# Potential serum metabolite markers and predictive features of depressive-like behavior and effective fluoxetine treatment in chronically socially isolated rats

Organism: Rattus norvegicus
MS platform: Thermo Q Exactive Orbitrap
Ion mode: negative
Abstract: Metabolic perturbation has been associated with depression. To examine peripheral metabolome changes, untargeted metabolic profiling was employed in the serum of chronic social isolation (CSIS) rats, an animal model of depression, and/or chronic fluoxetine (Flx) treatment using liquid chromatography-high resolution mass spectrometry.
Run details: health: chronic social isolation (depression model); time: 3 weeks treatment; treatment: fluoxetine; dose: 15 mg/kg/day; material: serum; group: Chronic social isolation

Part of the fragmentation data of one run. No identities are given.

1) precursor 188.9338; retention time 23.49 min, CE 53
55.3240 24
77.7180 27
96.2963 28
144.9606 100
151.5590 36
176.0737 37

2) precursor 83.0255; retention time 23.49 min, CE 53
51.6499 35
55.4460 35
59.3271 36
65.9073 44
83.0256 100

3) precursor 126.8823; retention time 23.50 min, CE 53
55.5907 18
74.2392 21
82.9465 100
83.4131 21

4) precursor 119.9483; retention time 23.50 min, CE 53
60.0467 17
61.9883 100
63.6994 23
64.3296 18
72.1954 17
73.3610 23
78.6300 18
84.5431 25
102.5324 22
102.7631 22

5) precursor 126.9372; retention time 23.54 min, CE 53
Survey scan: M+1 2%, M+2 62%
52.6464 22
78.2351 28
78.9724 28
82.9465 100
96.5147 30
111.2990 26
112.1454 26

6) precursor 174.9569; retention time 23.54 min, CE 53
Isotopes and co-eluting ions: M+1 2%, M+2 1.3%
90.9722 40
118.9675 100
146.8965 17
146.9626 87

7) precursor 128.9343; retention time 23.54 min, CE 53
54.5325 48
60.8274 52
84.9436 100
88.3486 73
115.5179 68
118.5526 65

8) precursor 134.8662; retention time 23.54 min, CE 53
71.3478 11
81.5553 9
84.3457 9
104.5172 9
128.5008 10
134.8669 100

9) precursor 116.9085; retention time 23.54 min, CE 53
80.6494 58
82.5080 48
99.9270 100
101.5826 48
105.5896 53

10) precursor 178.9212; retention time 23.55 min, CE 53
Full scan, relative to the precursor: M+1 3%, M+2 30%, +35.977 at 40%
50.3563 51
54.4888 58
57.9756 82
60.3451 60
73.2358 60
84.2515 64
137.2421 62
178.9202 100

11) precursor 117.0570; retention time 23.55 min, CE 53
67.6277 63
73.0295 100
91.9733 70
92.2535 63
107.7945 70

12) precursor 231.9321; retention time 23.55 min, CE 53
52.6583 96
55.6675 79
89.2161 92
102.9954 80
112.8769 100

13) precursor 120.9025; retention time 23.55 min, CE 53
51.7203 95
54.6170 100
61.5337 96
111.7470 97

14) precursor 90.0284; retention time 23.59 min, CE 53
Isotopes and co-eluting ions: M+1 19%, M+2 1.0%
56.5941 4
63.7188 4
90.0284 100

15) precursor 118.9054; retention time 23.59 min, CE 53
74.4166 83
97.2098 100

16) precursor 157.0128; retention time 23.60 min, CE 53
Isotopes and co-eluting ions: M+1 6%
54.9172 15
58.0140 14
89.0252 100
91.9765 19

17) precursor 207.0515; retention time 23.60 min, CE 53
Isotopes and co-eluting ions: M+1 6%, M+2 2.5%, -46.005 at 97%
80.1107 82
103.0874 85
137.0740 88
150.0827 100

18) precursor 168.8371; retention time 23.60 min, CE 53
51.8275 43
76.7288 52
84.0261 53
126.5841 52
145.7283 56
168.8369 100

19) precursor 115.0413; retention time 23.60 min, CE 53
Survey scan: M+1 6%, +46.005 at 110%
57.3900 77
63.9218 100
86.9535 98
96.6135 100
99.4407 82

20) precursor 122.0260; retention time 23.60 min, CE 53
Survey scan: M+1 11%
59.0796 53
66.0348 47
94.0308 100
122.0255 71

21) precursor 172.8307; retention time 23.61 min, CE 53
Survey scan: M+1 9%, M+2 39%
50.6524 44
51.8977 46
82.4964 61
172.8315 100

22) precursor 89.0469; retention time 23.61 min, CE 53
71.0139 100
72.9933 26
87.0094 65

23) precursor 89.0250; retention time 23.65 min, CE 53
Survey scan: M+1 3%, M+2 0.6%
71.0139 3
87.0096 2
89.0251 100

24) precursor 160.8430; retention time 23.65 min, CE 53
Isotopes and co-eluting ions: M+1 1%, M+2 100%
52.0046 11
52.4053 10
53.8571 11
55.7336 10
56.0869 10
74.5960 11
160.8431 100

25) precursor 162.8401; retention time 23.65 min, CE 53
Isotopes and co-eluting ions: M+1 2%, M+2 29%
54.5997 14
56.9584 14
64.2901 16
83.3315 16
91.9741 17
107.6366 17
127.4612 17
136.6998 19
145.3570 21
162.8399 100

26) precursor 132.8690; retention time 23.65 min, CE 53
51.3290 9
59.3098 10
60.5294 11
72.3158 11
80.2460 13
110.7660 13
132.8694 100

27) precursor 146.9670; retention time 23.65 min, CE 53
61.9882 100
70.9056 4
87.9258 9
89.0247 7
102.9499 14

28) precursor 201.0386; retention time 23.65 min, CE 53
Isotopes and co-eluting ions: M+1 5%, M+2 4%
62.9701 18
89.0251 100
91.5698 18
96.5579 19
106.5604 17
116.1065 19
121.7496 20
167.3606 20

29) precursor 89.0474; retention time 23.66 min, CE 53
71.0139 100
87.0093 63

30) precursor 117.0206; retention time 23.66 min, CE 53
71.0500 56
73.0297 60
99.9266 100

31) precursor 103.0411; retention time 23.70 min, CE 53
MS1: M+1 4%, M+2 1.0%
50.0433 30
57.0343 73
59.0137 91
73.0297 49
103.0411 100

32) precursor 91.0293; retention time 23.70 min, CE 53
53.3308 27
58.9650 30
59.8170 25
66.2803 28
70.6497 27
91.0296 100

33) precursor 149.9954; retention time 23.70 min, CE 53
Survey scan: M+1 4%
60.9227 85
62.9431 91
98.0497 87
129.0670 100

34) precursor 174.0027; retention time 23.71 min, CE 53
50.0423 5
53.2638 6
61.9883 100
80.7831 7
89.0253 7
97.7400 8
101.7655 7
151.3451 8

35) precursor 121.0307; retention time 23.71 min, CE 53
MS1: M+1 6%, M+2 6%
75.4230 18
89.1674 17
104.4508 23
121.0308 100

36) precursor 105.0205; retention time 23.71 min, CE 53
51.7727 69
53.1721 80
59.1965 82
70.4041 82
81.6767 100
97.3583 84
97.8004 83

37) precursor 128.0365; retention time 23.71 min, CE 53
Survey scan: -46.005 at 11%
56.2193 95
57.2727 68
57.5310 74
71.6387 79
99.7142 100

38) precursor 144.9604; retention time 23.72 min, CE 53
54.0911 75
116.8756 100

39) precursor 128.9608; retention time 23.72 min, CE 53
58.7044 88
58.8537 95
63.9371 95
79.0595 100

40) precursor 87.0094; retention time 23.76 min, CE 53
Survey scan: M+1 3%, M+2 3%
51.7028 19
55.1746 26
57.0454 22
60.7329 24
66.4127 22
69.7046 26
79.3189 25
87.0094 100

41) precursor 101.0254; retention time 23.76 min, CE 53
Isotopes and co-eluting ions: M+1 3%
56.7124 65
70.0294 64
73.0298 100
96.3727 78

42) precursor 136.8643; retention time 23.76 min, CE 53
62.9236 17
91.9744 27
93.0355 100
136.8643 41

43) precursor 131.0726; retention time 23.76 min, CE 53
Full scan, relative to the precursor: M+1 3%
57.9306 44
85.0664 64
101.0143 45
106.1443 45
131.0730 100

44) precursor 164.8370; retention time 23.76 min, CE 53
132.6011 96
148.2417 100

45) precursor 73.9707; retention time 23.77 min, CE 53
57.3089 94
60.3759 100

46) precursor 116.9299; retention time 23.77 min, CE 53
73.0296 53
85.8664 47
99.9268 88
116.9302 100

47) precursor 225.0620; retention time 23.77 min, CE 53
59.0525 71
89.0250 97
124.0324 88
127.1486 96
217.7865 100

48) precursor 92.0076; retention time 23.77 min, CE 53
57.2737 86
78.6497 100
86.4229 95

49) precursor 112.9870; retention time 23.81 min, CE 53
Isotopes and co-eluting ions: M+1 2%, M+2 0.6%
50.2634 13
53.1511 13
53.1921 16
55.3481 14
67.8582 15
68.9957 100
75.1906 15

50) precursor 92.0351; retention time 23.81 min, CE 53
57.8315 8
65.5209 7
71.4646 10
73.4954 8
83.7923 7
92.0353 100

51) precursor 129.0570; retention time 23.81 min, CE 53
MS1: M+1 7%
61.9915 26
84.9434 100
86.0249 31
120.1094 36
129.0568 43

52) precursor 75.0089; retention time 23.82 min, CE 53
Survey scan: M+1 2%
68.0593 10
71.5296 11
75.0091 100

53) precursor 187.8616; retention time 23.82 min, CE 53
53.2527 74
57.4602 93
59.1847 80
61.9882 94
93.8790 89
183.0522 100

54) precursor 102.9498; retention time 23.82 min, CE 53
57.0344 46
59.0137 100
73.0301 43
91.9765 37
100.0371 35

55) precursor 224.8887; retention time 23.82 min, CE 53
54.8837 75
63.5267 76
64.1323 93
80.3895 85
85.0033 92
91.9744 96
106.4724 88
127.2224 100
184.0145 93
222.5160 97

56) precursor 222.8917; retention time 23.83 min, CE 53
71.4184 84
78.8352 73
94.6330 85
104.8922 77
106.0624 75
106.0703 88
114.5780 93
152.5638 87
158.5971 82
176.6244 100

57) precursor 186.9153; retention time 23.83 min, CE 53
57.6583 37
75.6053 36
76.5016 37
87.0094 100
115.0223 54
118.5456 42
118.7785 41
160.7172 40

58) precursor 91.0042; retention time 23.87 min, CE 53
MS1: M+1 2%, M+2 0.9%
57.4938 83
62.4916 100
73.3221 96
79.8681 89

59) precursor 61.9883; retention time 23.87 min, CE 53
61.9883 100

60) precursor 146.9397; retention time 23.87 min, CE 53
50.2519 6
60.2683 5
61.5737 6
61.9882 100
62.3248 6
82.2726 6
103.6960 6
107.1515 7
123.3670 7
131.7252 7

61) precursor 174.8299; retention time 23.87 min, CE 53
58.0592 20
90.9720 49
118.9674 100
146.9627 99
174.8293 58

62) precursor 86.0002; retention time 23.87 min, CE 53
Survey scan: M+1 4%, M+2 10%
56.5207 44
58.3837 44
59.1969 40
86.0002 100

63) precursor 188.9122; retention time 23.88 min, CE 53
59.8880 70
72.0115 73
87.0089 100
144.9609 87

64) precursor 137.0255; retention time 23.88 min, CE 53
93.0351 100
118.9748 23
137.0246 27

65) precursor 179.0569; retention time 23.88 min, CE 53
50.0155 45
53.9062 35
57.9755 100
91.9736 61
121.9092 55

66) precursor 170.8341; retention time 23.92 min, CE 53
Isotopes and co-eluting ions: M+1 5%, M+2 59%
54.7463 11
70.0508 12
80.6795 11
101.5983 12
170.8345 100

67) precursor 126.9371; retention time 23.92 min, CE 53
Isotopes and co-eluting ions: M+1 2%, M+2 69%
57.3587 36
82.9467 100
91.2133 44
124.8142 45

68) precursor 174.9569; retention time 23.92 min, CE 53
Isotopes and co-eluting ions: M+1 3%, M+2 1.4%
70.1041 12
90.9721 52
105.0788 12
118.9678 100
146.9624 58

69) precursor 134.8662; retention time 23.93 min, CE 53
52.2186 10
66.7502 10
88.5817 12
94.1741 14
128.0183 12
134.8669 100

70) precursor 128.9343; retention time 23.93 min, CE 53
62.4969 37
84.9437 100

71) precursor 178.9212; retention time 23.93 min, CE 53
56.1185 77
71.2943 96
81.3044 82
89.2880 83
114.3052 89
145.1200 100
156.1573 98

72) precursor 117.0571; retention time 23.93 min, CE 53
56.1847 34
62.1081 37
81.7328 47
91.9760 41
99.9267 100

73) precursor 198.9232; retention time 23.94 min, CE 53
64.4521 76
64.8714 88
64.9563 85
70.6683 78
74.6004 100
83.7762 97
98.6099 96
115.4706 94
116.5519 96
188.9168 96

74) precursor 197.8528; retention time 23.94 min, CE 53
57.9755 29
61.9882 100
81.9929 25
102.0374 25
127.8878 22
155.0182 33
184.8745 28

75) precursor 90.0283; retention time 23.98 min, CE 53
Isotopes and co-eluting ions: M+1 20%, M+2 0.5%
51.0683 4
52.9845 4
59.0913 3
71.9390 4
90.0285 100

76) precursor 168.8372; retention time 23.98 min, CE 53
79.0712 17
117.9095 18
131.0525 22
168.8375 100

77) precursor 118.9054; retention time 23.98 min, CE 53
60.4703 67
70.1699 89
71.6199 75
74.7884 74
80.6148 100
91.6076 79
91.9718 83

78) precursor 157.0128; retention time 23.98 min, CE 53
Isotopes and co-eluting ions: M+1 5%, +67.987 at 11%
54.9014 18
65.0114 21
81.0187 18
89.0250 100

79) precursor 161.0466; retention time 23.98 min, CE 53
51.9785 75
63.5980 73
65.5296 78
73.0300 97
88.4268 76
94.1778 100
120.4927 92

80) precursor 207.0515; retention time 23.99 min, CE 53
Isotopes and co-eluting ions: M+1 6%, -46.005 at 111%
54.7177 78
61.9609 84
74.1785 75
84.5871 78
118.4650 76
124.0042 100
128.3277 87

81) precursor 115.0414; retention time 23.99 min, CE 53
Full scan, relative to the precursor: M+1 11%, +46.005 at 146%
50.2525 71
52.3495 76
74.7068 76
78.1268 83
83.7145 75
91.9743 100
97.3782 81

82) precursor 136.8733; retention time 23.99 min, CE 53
56.0410 19
68.0937 20
93.0354 100

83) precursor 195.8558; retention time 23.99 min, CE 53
57.9755 100
61.9884 96
81.9438 34
93.0648 32

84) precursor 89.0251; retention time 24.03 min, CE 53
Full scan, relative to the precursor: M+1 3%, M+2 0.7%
71.0139 2
87.0094 2
89.0251 100

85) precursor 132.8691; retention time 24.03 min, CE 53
51.7482 11
64.2001 10
66.4136 10
71.2410 12
132.8691 100

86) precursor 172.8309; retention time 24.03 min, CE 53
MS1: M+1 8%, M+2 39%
56.1443 8
56.5988 9
79.4772 8
80.3382 8
99.0726 11
116.4518 11
154.5994 11
172.8317 100

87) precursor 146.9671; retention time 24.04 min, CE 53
50.9598 5
61.9883 100
89.0247 8
91.9741 9
102.9501 9
126.1665 7

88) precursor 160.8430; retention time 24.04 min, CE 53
52.6156 27
59.0136 39
72.0264 35
73.4508 40
82.7502 36
127.2188 42
160.8432 100

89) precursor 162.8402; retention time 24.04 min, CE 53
59.7705 42
61.5923 50
98.1060 52
162.8401 100

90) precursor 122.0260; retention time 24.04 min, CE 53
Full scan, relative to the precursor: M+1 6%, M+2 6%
71.0819 69
91.9768 79
94.0303 100
122.0263 86

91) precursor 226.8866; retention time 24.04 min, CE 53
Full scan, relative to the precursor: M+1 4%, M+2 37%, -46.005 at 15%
51.4853 64
52.2265 60
53.1191 67
55.8126 70
57.6221 65
90.7952 63
95.1329 70
104.6676 80
157.9576 67
190.9120 100

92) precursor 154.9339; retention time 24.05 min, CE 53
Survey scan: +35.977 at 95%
55.6999 76
83.4002 85
87.7836 80
100.1579 100
114.1454 82
124.0166 93

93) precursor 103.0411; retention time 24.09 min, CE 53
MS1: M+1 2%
54.8988 37
57.0346 100
59.0137 90
60.9534 34
63.9068 39
73.0297 44
103.0413 96

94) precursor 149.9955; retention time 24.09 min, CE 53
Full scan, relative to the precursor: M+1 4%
63.9374 93
65.0729 79
66.8957 100
87.0531 96
103.0838 86

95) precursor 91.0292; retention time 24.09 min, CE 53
63.1892 23
66.0767 25
91.0296 100

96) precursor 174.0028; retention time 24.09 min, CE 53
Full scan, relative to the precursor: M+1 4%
50.9975 6
53.3287 6
56.2478 5
61.9882 100
67.7414 7
88.9005 8
95.2446 7
101.8307 6
107.8249 7

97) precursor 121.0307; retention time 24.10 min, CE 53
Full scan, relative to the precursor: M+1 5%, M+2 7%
57.1058 21
92.4359 23
93.1407 26
101.6730 21
102.1025 27
115.4926 26
121.0310 100

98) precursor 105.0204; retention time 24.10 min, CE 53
50.7080 87
51.2497 87
53.4767 77
57.2285 83
66.3045 85
90.1093 100
90.3904 93

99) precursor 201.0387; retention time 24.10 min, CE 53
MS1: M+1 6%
50.8159 32
69.3837 36
76.4533 34
83.9993 36
84.1981 37
89.0252 100
97.7659 36

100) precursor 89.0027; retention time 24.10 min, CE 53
71.0140 100
87.0094 45

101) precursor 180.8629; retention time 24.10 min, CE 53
52.2368 74
52.5849 72
55.5958 74
73.3201 77
75.3185 82
80.8110 91
81.8768 90
86.5547 88
171.4960 100

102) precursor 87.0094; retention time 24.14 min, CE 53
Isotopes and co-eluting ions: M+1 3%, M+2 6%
82.9582 23
87.0095 100

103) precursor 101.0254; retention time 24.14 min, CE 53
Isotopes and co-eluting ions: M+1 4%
55.8052 89
61.9033 83
75.2579 86
75.9832 84
78.5036 87
93.5255 100
95.7385 97

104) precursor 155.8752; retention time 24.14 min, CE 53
50.6016 20
57.9755 100
69.3829 22
71.7674 21
73.3840 21
155.8761 38

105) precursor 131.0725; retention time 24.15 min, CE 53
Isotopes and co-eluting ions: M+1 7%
68.4700 67
74.2476 58
81.7889 58
85.0666 100
91.8519 67
101.6876 57
101.9606 69
107.3523 59
117.3734 65
131.0722 89

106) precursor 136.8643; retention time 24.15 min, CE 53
88.9217 21
93.0355 100
106.9614 25
136.8640 73

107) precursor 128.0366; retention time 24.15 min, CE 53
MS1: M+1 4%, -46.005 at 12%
75.9212 58
101.3971 59
112.9453 56
128.0372 100

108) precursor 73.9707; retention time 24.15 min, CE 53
51.2191 100

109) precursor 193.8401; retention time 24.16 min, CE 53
50.5426 17
50.6722 17
57.9755 100
60.4476 18
66.2502 19
75.4268 20
76.2654 18
79.7661 20
91.9731 25
122.4339 20

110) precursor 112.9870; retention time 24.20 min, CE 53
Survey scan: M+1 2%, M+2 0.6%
52.4251 14
57.1688 12
57.7922 12
68.9957 100
76.0524 14
80.2622 16
98.9147 16

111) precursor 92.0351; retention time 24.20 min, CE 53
52.2691 7
53.6130 8
54.3468 8
56.7785 9
59.4483 8
92.0352 100

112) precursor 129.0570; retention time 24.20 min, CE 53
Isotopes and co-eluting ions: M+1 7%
55.3399 35
66.5974 49
84.9439 100
115.9901 45

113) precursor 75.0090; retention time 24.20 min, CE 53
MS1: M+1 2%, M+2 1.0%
51.4198 13
60.5531 13
63.9504 13
72.3251 14
72.4820 14
75.0089 100

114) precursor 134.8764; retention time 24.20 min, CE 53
76.1109 63
89.0250 100
95.8683 53

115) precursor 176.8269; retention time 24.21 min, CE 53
50.4871 63
66.4538 69
78.1886 75
102.5589 69
104.3440 73
137.3900 92
139.4810 100
139.9715 81

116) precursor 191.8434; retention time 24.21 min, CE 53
50.0547 18
57.9756 100
91.9737 22
108.0699 21
144.0778 20
167.9402 20

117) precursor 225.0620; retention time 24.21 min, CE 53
53.0404 69
87.0096 84
91.9738 100
182.0212 73

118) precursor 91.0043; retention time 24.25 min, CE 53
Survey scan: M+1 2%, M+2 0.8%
61.9265 97
63.7354 93
78.0294 100
